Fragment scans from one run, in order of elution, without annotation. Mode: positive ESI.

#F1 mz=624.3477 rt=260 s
**major [above 20% of base peak]** 373.179	466.236	467.241	465.227	464.220	374.182	468.249	591.318
**minor [below 20%]** 589.304	496.246

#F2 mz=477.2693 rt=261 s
**major [above 20% of base peak]** 477.269	405.249
**minor [below 20%]** 406.251	351.184	85.036	369.200	247.086	144.108

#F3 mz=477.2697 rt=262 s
**major [above 20% of base peak]** 477.270	405.249
**minor [below 20%]** 406.253	351.188	85.036	369.201	126.028	180.107	352.192	399.125

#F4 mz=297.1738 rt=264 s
**major [above 20% of base peak]** 285.165	124.083	211.128	110.066	136.082	164.078	269.133	225.143	283.148	286.168

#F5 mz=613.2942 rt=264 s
**major [above 20% of base peak]** 536.237	365.151	343.169	613.301	591.320	344.174	537.240	593.334	366.156	490.234

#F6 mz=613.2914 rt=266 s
**major [above 20% of base peak]** 536.238	365.151	343.170	591.321	344.174	537.241	462.269	490.234	366.155	593.335

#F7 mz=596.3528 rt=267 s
**major [above 20% of base peak]** 344.176	343.169	345.181	470.267	593.335
**minor [below 20%]** 468.252	469.258	594.338	471.271	596.354

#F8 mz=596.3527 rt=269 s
**major [above 20% of base peak]** 344.176	343.169	345.180	593.334	470.266
**minor [below 20%]** 468.252	469.257	594.338	462.270	471.270

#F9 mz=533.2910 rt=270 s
**major [above 20% of base peak]** 533.291	408.279	126.028	247.174
**minor [below 20%]** 409.281	144.108	407.294	85.036	372.187	211.153

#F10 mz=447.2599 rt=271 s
**major [above 20% of base peak]** 375.239	447.260	376.242
**minor [below 20%]** 445.258	124.083	351.190	377.246	253.195

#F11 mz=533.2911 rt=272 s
**major [above 20% of base peak]** 533.290	408.278	126.029	531.329	483.360	409.282	531.288
**minor [below 20%]** 247.174	85.036	144.107

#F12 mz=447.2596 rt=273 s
**major [above 20% of base peak]** 375.239	447.259
**minor [below 20%]** 376.241	124.084	445.260

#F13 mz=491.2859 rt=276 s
**major [above 20% of base peak]** 491.285	419.264
**minor [below 20%]** 420.268	369.198	351.187	489.318	421.271	387.208	120.087	333.178

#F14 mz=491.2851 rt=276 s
**major [above 20% of base peak]** 491.285	419.265
**minor [below 20%]** 420.268	351.187	369.196	489.315	421.271

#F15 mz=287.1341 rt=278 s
**major [above 20% of base peak]** 199.995	181.984	162.118	85.036	163.973
**minor [below 20%]** 218.007	144.109	254.004	103.046	201.993

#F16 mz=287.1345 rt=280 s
**major [above 20% of base peak]** 199.995	181.985	85.036	162.119	163.975	218.007
**minor [below 20%]** 203.103	105.075	144.107	149.102

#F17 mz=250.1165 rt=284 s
**major [above 20% of base peak]** 182.055	134.053
**minor [below 20%]** 165.028	194.056	131.092	93.077	133.106	250.118	228.052	152.061

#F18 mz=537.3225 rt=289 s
**major [above 20% of base peak]** 537.322	412.309	126.028	413.311
**minor [below 20%]** 287.226	85.036	535.311	411.325	358.209	144.107

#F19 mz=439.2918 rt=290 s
**major [above 20% of base peak]** 131.076	123.050	277.184	85.036	103.082	137.066
**minor [below 20%]** 439.292	144.050	249.190	278.187

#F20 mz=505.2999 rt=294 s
**major [above 20% of base peak]** 505.301	433.279
**minor [below 20%]** 434.283	355.264	503.300	435.287	503.333

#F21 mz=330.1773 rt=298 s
**major [above 20% of base peak]** 225.135	208.174
**minor [below 20%]** 139.027	226.139	226.185	141.133	330.176	209.160	81.078	266.160

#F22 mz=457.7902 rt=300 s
**major [above 20% of base peak]** 389.255	149.103	355.268
**minor [below 20%]** 447.245	159.123	429.233	431.266	390.258	131.079	133.108

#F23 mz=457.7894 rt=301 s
**major [above 20% of base peak]** 389.254	355.267	149.102	447.243
**minor [below 20%]** 159.122	429.237	147.121	121.110	431.267	390.261

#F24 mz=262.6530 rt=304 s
**major [above 20% of base peak]** 223.122	232.127	214.116	191.108	241.132	173.096	182.101	159.123	205.111	217.079

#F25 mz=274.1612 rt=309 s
**major [above 20% of base peak]** 224.129	215.125	206.120	105.076	233.137	147.125	159.122	191.110
**minor [below 20%]** 200.119	251.098

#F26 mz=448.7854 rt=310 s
**major [above 20% of base peak]** 447.245	429.234	355.268
**minor [below 20%]** 159.123	446.281	430.237	124.082	411.225	356.269	161.139

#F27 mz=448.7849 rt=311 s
**major [above 20% of base peak]** 447.244	429.235	355.267
**minor [below 20%]** 159.122	446.280	430.236	124.082	356.269	411.225	445.228

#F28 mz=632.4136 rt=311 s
**major [above 20% of base peak]** 632.414	355.266	447.244
**minor [below 20%]** 465.254	356.270	448.246	373.276	429.233	337.257	446.282

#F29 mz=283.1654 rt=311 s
**major [above 20% of base peak]** 224.130	215.124	206.119	233.134
**minor [below 20%]** 196.099	159.122	200.120	95.093	145.107	107.092

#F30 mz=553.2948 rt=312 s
**major [above 20% of base peak]** 553.296	85.036
**minor [below 20%]** 331.193	130.092	144.108	430.223	551.355	201.169	187.154	551.388

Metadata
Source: Mus musculus
Acquired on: impact
Preparation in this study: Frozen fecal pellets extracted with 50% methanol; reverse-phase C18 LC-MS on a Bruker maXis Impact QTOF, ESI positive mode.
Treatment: Trypanosoma cruzi infection (CL+Luc)
Material: feces
Infection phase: post
Extract: 50% methanol
Latitude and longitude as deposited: 32.84 N, 117.26 W
Health: Chagas disease (infected)
Method: LC-MS C18 positive ESI, maXis Impact
Time: day 35 post-infection
